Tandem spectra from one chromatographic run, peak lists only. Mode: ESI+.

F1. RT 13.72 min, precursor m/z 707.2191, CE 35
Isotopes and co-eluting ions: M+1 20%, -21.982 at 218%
> 30 %: 365.206

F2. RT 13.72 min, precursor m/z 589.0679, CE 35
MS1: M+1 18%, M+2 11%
> 30 %: 336.821, 396.995 | 5–30 %: 276.948, 330.988, 349.127, 427.107, 529.120, 570.928 | ≤ 5 %: 318.992, 379.109

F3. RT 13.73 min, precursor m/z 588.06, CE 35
> 30 %: 544.093 | 5–30 %: 275.112, 276.151, 335.842, 366.275, 395.107, 396.000, 398.105, 554.633, 570.122

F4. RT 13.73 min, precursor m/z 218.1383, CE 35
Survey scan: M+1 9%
> 30 %: 158.977 | 5–30 %: 84.926 | ≤ 5 %: 144.081

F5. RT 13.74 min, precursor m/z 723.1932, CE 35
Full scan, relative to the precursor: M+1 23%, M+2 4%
> 30 %: 381.133

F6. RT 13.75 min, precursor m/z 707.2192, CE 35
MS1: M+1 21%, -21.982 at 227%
> 30 %: 365.268

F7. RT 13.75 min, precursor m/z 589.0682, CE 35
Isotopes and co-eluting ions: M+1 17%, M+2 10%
> 30 %: 336.817, 397.065 | 5–30 %: 277.066, 331.048, 348.976, 427.122, 571.066 | ≤ 5 %: 378.971, 529.093, 552.902

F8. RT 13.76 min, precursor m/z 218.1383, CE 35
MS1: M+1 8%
> 30 %: 84.951, 159.006 | ≤ 5 %: 144.016

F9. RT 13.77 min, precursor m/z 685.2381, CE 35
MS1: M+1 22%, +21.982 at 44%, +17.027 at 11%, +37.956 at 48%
> 30 %: 342.899, 486.861, 648.782, 667.060 | 5–30 %: 307.376, 325.046, 342.277, 505.087, 560.208, 665.990

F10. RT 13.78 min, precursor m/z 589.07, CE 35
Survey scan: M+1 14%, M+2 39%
> 30 %: 336.880, 396.982 | 5–30 %: 277.040, 331.011, 349.010, 427.110, 545.138, 571.160 | ≤ 5 %: 529.195, 553.098

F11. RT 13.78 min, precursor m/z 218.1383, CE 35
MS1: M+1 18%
> 30 %: 158.934

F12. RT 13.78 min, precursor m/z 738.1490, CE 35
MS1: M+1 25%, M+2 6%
> 30 %: 456.206 | 5–30 %: 437.990, 539.725, 678.912, 702.222 | ≤ 5 %: 393.945, 395.986, 521.949, 618.975, 622.326

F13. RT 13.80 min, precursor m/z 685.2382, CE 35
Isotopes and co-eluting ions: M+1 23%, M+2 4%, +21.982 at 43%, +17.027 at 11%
> 30 %: 342.921, 648.880, 666.564 | 5–30 %: 487.006, 504.876, 640.164, 667.286 | ≤ 5 %: 563.875

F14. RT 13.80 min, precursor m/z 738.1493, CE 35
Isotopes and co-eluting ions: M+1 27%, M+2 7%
> 30 %: 456.118 | 5–30 %: 396.751, 438.130, 485.573, 492.146, 539.922, 619.000, 678.214, 679.050, 720.058

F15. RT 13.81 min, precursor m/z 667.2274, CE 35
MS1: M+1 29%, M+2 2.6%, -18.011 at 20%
> 30 %: 244.254, 324.962, 486.444, 520.921, 648.945 | 5–30 %: 423.023, 493.372, 504.833, 568.974, 650.560

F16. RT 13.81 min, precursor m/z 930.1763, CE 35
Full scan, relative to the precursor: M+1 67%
> 30 %: 856.260 | 5–30 %: 578.812, 770.390

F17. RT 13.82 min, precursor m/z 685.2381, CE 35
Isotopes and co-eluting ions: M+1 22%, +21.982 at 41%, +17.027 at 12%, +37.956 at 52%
> 30 %: 342.928, 648.736, 666.982 | 5–30 %: 325.038, 341.828, 460.477, 483.745, 505.394, 587.112

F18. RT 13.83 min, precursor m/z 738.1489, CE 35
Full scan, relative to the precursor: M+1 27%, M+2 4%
> 30 %: 456.172 | 5–30 %: 438.294, 558.023, 619.086, 678.869, 720.066 | ≤ 5 %: 277.114, 509.751, 522.069, 702.411

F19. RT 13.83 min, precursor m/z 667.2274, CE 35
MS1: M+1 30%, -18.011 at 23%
> 30 %: 325.017, 486.805, 649.093 | 5–30 %: 343.163, 365.262, 366.235, 504.241 | ≤ 5 %: 322.050, 446.064, 569.112

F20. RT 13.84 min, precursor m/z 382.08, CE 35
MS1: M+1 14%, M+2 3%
> 30 %: 172.022, 319.901, 374.028 | 5–30 %: 198.999, 266.919, 364.061, 364.991

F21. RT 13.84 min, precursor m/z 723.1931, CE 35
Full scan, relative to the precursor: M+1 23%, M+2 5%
> 30 %: 381.268, 383.192, 532.649, 627.069

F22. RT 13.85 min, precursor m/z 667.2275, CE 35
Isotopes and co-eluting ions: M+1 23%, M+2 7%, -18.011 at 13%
> 30 %: 600.655, 649.139 | 5–30 %: 324.848, 377.271, 446.366, 473.996, 487.115, 504.937, 574.864

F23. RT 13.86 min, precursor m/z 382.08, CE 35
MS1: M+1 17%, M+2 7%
> 30 %: 213.215, 286.313, 309.897, 336.066

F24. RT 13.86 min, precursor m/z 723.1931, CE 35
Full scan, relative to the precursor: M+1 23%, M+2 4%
> 30 %: 382.980, 533.147, 616.438 | 5–30 %: 675.443

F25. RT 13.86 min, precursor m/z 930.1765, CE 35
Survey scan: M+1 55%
> 30 %: 396.985, 589.077, 738.860

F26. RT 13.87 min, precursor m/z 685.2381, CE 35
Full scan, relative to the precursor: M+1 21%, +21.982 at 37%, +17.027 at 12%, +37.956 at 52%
> 30 %: 589.095 | 5–30 %: 324.791, 405.085, 432.293, 486.494, 494.581, 495.263, 496.795, 630.265, 669.304

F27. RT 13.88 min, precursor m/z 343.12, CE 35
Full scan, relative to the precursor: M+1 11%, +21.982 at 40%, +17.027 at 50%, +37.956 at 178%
> 30 %: 324.921 | 5–30 %: 162.952, 180.780, 307.011

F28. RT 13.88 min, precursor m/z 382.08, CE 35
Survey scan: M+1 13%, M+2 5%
> 30 %: 213.194, 364.267 | 5–30 %: 299.981, 305.115, 331.044, 336.259

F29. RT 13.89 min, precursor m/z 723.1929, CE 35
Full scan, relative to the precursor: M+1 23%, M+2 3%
> 30 %: 383.355, 626.864, 711.177 | 5–30 %: 382.301, 473.097, 532.963, 562.719

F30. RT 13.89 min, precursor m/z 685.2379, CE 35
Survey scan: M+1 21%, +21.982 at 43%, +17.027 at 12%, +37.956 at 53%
> 30 %: 325.823, 495.152, 588.854, 589.669, 650.759, 669.151 | 5–30 %: 494.353

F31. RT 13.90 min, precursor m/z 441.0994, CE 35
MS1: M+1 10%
> 30 %: 342.385, 343.128, 422.974 | 5–30 %: 272.834, 324.701, 335.060, 365.447, 376.767, 395.219, 404.846

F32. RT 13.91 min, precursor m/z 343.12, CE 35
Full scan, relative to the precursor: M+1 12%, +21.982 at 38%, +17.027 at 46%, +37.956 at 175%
> 30 %: 325.000 | 5–30 %: 162.906, 180.832 | ≤ 5 %: 180.231, 288.788

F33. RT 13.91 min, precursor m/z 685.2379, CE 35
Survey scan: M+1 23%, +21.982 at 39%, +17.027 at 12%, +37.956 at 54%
> 30 %: 495.060, 500.757, 589.091 | 5–30 %: 326.213, 435.336, 436.092, 488.781, 545.568, 632.928, 641.231

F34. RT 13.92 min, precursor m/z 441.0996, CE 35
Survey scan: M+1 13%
> 30 %: 342.986, 422.971 | 5–30 %: 230.034, 272.886, 334.995, 365.299, 379.081, 395.075, 397.218, 432.037

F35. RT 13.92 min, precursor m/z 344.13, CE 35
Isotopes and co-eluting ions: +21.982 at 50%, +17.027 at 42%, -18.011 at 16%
> 30 %: 325.846 | 5–30 %: 162.894, 167.176, 172.901, 290.053, 308.172, 327.130, 331.899 | ≤ 5 %: 115.920, 272.197

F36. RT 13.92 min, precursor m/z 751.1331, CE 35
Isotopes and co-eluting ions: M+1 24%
> 30 %: 559.025 | 5–30 %: 379.337, 409.195, 541.085 | ≤ 5 %: 329.224, 391.086, 397.222

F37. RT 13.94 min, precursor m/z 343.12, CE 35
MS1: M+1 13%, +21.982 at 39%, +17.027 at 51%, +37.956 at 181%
> 30 %: 324.995 | 5–30 %: 162.886, 324.351 | ≤ 5 %: 180.809, 270.888

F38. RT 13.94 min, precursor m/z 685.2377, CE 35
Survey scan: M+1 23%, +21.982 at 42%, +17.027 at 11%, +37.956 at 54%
> 30 %: 344.162, 365.250, 494.031, 649.941, 667.890 | 5–30 %: 396.276, 447.714, 505.572, 587.253, 588.310

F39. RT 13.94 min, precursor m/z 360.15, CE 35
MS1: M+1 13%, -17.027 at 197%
> 30 %: 342.946 | 5–30 %: 325.042

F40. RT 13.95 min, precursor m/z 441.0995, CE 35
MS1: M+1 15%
> 30 %: 335.058, 342.890, 422.971 | 5–30 %: 324.951, 360.840, 378.903, 394.987, 397.128, 405.092, 421.257

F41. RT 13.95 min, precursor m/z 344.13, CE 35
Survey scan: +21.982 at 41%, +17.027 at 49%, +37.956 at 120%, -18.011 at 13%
> 30 %: 325.830 | ≤ 5 %: 162.824, 164.194, 326.813

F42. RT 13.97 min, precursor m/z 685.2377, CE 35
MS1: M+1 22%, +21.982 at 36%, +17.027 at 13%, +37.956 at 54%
> 30 %: 343.932, 493.962, 655.971 | 5–30 %: 342.712, 365.147, 485.163, 488.257, 543.998, 588.044, 631.687

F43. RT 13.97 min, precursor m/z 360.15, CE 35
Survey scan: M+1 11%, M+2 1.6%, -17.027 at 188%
> 30 %: 343.058 | 5–30 %: 324.995, 342.388

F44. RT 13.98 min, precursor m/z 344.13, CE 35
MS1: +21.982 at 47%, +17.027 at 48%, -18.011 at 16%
> 30 %: 325.900 | 5–30 %: 163.948, 266.905, 289.818, 307.975 | ≤ 5 %: 325.287, 335.774

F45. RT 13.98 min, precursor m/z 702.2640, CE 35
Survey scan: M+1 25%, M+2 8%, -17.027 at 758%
> 30 %: 382.035, 569.289, 612.764 | 5–30 %: 549.700

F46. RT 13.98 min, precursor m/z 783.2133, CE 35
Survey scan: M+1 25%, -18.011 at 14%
> 30 %: 492.122, 686.440, 770.927, 774.271 | 5–30 %: 381.097, 429.128

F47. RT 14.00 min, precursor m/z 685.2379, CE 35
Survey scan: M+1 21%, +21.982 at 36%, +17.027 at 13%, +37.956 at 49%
> 30 %: 343.001, 488.109, 588.064, 608.270, 641.953, 667.559 | 5–30 %: 222.005, 365.228, 483.706, 493.662

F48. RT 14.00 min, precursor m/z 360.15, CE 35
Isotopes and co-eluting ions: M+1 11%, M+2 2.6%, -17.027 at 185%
> 30 %: 342.931 | 5–30 %: 324.830

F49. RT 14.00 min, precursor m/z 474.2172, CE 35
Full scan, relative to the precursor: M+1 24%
> 30 %: 162.896, 325.049, 342.899 | 5–30 %: 307.331, 324.277, 456.042 | ≤ 5 %: 270.857

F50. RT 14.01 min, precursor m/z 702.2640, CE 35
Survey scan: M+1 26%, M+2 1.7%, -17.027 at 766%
> 30 %: 386.874

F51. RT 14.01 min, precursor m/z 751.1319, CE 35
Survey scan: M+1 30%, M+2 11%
> 30 %: 559.073 | 5–30 %: 378.941, 397.115, 540.899, 732.812 | ≤ 5 %: 390.914, 412.256

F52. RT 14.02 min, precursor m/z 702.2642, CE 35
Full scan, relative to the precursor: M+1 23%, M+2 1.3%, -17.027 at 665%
> 30 %: 467.150, 549.814, 665.836, 685.077

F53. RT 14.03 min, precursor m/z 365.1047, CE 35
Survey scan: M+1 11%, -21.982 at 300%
> 30 %: 305.145, 347.263 | 5–30 %: 185.021, 203.007 | ≤ 5 %: 245.145

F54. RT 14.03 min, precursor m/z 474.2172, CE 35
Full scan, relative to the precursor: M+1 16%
> 30 %: 162.936, 324.848, 342.926 | 5–30 %: 270.998, 306.827 | ≤ 5 %: 144.885

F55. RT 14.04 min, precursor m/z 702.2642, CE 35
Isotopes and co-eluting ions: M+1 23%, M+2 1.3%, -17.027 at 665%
> 30 %: 667.736

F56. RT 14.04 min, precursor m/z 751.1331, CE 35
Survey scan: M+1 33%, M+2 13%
> 30 %: 559.025 | 5–30 %: 379.104, 396.910, 409.038, 540.888

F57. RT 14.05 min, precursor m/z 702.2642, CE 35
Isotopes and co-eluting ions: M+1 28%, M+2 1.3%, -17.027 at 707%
> 30 %: 474.956, 510.147

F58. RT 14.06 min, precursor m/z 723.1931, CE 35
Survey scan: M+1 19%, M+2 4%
> 30 %: 381.345, 567.002

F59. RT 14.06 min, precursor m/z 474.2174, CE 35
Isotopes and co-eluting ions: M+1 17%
> 30 %: 324.949, 342.964 | 5–30 %: 324.284, 455.773 | ≤ 5 %: 144.962, 288.831, 306.942

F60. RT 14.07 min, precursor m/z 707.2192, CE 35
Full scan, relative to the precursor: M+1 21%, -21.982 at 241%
> 30 %: 365.161, 366.183

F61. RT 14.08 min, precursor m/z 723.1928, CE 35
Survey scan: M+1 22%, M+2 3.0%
> 30 %: 381.145 | 5–30 %: 380.544 | ≤ 5 %: 328.472, 625.367

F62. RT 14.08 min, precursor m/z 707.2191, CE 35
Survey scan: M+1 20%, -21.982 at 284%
> 30 %: 365.239

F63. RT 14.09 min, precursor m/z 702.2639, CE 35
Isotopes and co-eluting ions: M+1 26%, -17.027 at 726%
> 30 %: 519.055, 521.606 | 5–30 %: 342.961, 394.045, 692.667

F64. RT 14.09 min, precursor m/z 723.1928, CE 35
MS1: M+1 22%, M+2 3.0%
> 30 %: 333.988, 381.235, 382.236, 626.395 | 5–30 %: 471.722, 531.861

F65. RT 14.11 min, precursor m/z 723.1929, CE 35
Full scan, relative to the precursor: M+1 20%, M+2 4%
> 30 %: 381.115 | ≤ 5 %: 572.231, 677.479

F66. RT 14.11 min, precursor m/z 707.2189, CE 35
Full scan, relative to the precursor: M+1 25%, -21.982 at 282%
> 30 %: 365.184

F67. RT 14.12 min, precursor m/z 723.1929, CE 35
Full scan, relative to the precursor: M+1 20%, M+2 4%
> 30 %: 381.267, 381.907, 511.252, 675.765 | 5–30 %: 665.338

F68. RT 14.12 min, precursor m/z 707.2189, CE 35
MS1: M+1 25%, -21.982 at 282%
> 30 %: 365.180, 366.156

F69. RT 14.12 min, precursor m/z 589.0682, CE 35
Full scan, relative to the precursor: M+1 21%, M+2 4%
> 30 %: 397.047 | 5–30 %: 277.018, 330.935, 336.906, 379.139, 427.188, 529.168, 571.052 | ≤ 5 %: 474.231, 553.060

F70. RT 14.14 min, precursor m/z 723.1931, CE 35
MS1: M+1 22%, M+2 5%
> 30 %: 381.260 | 5–30 %: 625.080, 700.745 | ≤ 5 %: 551.575

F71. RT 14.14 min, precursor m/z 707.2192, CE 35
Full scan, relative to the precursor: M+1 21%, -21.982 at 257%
> 30 %: 365.248

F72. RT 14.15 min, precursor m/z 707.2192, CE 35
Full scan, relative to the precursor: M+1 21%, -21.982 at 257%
> 30 %: 365.183, 366.160 | 5–30 %: 305.193 | ≤ 5 %: 587.632

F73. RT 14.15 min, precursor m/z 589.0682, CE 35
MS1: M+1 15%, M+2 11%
> 30 %: 336.920, 397.103 | 5–30 %: 276.961, 331.078, 379.216, 427.097, 571.025 | ≤ 5 %: 318.052, 349.297, 408.854

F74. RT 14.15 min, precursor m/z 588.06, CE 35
> 30 %: 336.248, 544.218 | 5–30 %: 276.053, 334.939, 347.020, 374.351, 395.039, 396.245, 426.201, 528.099

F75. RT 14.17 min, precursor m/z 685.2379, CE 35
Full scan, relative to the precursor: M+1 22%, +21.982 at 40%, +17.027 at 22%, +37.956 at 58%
> 30 %: 324.930, 342.759, 666.943 | 5–30 %: 288.726, 343.384, 486.870, 504.996, 648.462, 649.117

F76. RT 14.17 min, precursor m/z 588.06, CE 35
> 30 %: 395.033, 396.142, 543.896, 544.527, 551.967 | 5–30 %: 336.058, 362.059, 471.442, 529.127, 533.964

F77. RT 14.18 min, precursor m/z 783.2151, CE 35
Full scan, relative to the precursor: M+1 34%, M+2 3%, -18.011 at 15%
> 30 %: 227.197, 492.451, 666.348

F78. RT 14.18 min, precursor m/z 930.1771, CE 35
> 30 %: 663.079, 778.671, 821.396 | 5–30 %: 606.186, 779.317, 884.465

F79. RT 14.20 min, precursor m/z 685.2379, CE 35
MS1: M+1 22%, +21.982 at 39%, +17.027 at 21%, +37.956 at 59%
> 30 %: 608.454, 666.819 | 5–30 %: 324.665, 342.916, 358.241, 486.695, 504.703, 569.617, 647.743, 649.020

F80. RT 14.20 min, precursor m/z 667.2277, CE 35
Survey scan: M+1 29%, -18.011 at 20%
> 30 %: 324.904, 366.084, 487.086, 649.173 | 5–30 %: 324.018, 451.175, 504.109, 505.265, 547.158, 569.340

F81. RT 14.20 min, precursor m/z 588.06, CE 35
> 30 %: 276.091, 335.914, 380.072, 395.042, 396.029, 528.023, 544.192 | 5–30 %: 269.785, 347.941, 468.219

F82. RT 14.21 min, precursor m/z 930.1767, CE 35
> 30 %: 546.499, 738.950

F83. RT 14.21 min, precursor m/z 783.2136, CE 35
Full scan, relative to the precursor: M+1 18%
> 30 %: 342.811, 440.940, 536.864 | 5–30 %: 285.299, 365.266, 745.272, 747.391

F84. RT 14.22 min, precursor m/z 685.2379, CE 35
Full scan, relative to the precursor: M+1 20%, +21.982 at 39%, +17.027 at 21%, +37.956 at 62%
> 30 %: 342.861, 504.612, 648.922, 666.803 | 5–30 %: 259.239, 325.125, 341.006, 486.901, 587.120 | ≤ 5 %: 667.664

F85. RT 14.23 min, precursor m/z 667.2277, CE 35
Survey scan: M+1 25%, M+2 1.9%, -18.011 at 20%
> 30 %: 324.920, 342.834, 486.826, 504.799, 648.946 | 5–30 %: 365.205, 366.073, 547.188, 631.194, 637.366

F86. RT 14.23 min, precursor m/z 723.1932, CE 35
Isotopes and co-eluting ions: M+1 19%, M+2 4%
> 30 %: 532.999, 626.953 | 5–30 %: 370.993, 382.344, 383.235, 413.311, 494.378, 516.912, 579.072, 706.504

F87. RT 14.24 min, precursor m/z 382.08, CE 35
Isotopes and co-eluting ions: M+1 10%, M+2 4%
> 30 %: 310.231, 317.948

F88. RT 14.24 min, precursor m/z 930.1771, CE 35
> 30 %: 397.090, 650.985

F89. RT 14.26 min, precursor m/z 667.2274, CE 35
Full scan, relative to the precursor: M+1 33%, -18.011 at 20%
> 30 %: 486.704, 648.947 | 5–30 %: 226.980, 312.067, 324.120, 325.103, 342.795, 485.717, 504.931, 547.108

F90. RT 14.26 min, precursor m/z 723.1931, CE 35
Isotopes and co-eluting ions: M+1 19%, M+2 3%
> 30 %: 383.076, 533.026, 567.076, 588.968, 627.076 | 5–30 %: 212.148, 422.313, 507.155, 514.891, 609.928

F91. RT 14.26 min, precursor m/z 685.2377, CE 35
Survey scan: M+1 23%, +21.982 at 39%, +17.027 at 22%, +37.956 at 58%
> 30 %: 325.140, 495.096, 589.128 | 5–30 %: 450.363, 668.930

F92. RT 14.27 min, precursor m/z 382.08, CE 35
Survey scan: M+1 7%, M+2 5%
> 30 %: 309.937, 350.252, 352.025, 373.300

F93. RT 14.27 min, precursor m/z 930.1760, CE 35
> 30 %: 451.434, 547.366, 589.204, 613.015, 738.897

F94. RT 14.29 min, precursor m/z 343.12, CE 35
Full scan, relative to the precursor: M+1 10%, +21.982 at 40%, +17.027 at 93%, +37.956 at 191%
> 30 %: 325.005 | 5–30 %: 180.788, 324.287 | ≤ 5 %: 306.768

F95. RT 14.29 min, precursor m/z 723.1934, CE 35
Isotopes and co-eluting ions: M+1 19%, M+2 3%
> 30 %: 383.105, 533.083, 627.067 | 5–30 %: 380.888, 382.352, 412.911, 517.940, 609.005

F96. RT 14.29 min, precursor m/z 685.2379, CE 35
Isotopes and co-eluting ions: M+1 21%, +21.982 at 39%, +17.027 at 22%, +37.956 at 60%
> 30 %: 494.897, 507.037, 589.191, 669.154 | 5–30 %: 545.333, 651.090

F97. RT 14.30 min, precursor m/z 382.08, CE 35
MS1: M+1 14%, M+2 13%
> 30 %: 183.860, 210.049, 260.092, 321.988, 338.206, 341.314 | 5–30 %: 129.982, 265.913

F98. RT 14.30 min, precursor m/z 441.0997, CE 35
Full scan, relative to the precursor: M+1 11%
> 30 %: 343.021 | 5–30 %: 324.709, 395.014, 423.049 | ≤ 5 %: 272.831, 335.229, 404.994

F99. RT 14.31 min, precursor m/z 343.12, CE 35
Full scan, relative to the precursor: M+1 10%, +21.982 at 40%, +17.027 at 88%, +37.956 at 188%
> 30 %: 324.857 | 5–30 %: 162.906 | ≤ 5 %: 306.682

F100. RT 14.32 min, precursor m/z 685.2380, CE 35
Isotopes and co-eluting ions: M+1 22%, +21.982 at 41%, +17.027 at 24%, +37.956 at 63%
> 30 %: 495.001, 589.177 | 5–30 %: 342.970, 345.262, 488.097, 505.155, 550.605, 668.920

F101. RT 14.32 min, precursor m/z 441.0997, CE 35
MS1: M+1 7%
> 30 %: 342.912, 395.062, 423.087 | 5–30 %: 284.882, 324.839, 334.992, 382.907, 386.721, 404.987, 431.744

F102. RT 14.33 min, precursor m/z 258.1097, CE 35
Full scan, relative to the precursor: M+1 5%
> 30 %: 104.039

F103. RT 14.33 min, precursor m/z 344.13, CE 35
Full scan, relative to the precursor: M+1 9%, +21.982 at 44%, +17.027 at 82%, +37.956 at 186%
> 30 %: 325.807 | 5–30 %: 163.902, 263.332 | ≤ 5 %: 269.162, 271.988, 283.782, 290.205

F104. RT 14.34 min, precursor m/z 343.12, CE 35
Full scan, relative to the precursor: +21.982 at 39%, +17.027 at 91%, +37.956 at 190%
> 30 %: 324.890 | 5–30 %: 162.945, 180.845, 324.254 | ≤ 5 %: 306.780

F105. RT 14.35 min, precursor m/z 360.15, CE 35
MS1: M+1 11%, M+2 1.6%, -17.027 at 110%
> 30 %: 342.943 | 5–30 %: 325.113

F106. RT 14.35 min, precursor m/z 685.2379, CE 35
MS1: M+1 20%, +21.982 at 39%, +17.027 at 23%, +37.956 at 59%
> 30 %: 343.019, 487.530, 493.699, 588.222, 650.021, 668.231 | 5–30 %: 314.347, 344.117, 544.208, 587.552

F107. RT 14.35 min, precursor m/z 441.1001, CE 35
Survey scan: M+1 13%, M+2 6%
> 30 %: 335.045, 342.944, 423.243 | 5–30 %: 324.902, 343.653, 351.035, 356.719, 365.235, 378.995, 397.061

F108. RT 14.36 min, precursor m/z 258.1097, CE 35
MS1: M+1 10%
> 30 %: 104.039

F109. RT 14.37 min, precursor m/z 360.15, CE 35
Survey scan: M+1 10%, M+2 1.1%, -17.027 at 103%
> 30 %: 343.061 | 5–30 %: 324.798, 342.419

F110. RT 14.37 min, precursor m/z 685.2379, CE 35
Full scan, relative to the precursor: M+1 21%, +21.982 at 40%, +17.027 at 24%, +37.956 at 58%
> 30 %: 326.233, 344.165, 493.955 | 5–30 %: 342.981, 505.985, 587.883, 667.853

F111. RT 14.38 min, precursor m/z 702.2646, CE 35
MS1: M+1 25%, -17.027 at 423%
> 30 %: 397.080, 628.606, 645.622

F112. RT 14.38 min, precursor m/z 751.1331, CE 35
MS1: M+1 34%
> 30 %: 541.098, 559.092 | 5–30 %: 330.684, 378.965 | ≤ 5 %: 558.440

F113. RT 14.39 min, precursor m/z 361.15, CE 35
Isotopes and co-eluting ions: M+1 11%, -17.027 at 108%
> 30 %: 344.049 | 5–30 %: 169.008, 258.710, 281.048, 332.378, 343.008, 353.296 | ≤ 5 %: 271.020, 324.995

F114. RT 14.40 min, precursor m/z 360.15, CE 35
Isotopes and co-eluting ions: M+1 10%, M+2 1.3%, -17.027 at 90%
> 30 %: 342.977 | 5–30 %: 324.822

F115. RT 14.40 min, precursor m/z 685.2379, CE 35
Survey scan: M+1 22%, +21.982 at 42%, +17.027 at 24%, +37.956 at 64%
> 30 %: 342.932, 343.890, 487.943, 493.921, 505.098, 590.344, 667.972 | 5–30 %: 435.217

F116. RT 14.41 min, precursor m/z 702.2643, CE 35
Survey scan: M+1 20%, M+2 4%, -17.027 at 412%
> 30 %: 417.273, 553.156, 582.999, 595.783, 685.886 | 5–30 %: 504.874

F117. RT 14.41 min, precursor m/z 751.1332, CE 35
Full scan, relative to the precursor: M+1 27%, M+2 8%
> 30 %: 559.029 | 5–30 %: 307.221, 379.136, 397.068, 541.072, 732.946 | ≤ 5 %: 319.326, 361.053

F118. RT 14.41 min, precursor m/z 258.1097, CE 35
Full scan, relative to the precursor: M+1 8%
> 30 %: 103.940

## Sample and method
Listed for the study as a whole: food metagenome, blank sample
Acquired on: LTQ-FT (Thermo Fisher Scientific)
Sample: organism: food metagenome; food: Liquid milk
Title: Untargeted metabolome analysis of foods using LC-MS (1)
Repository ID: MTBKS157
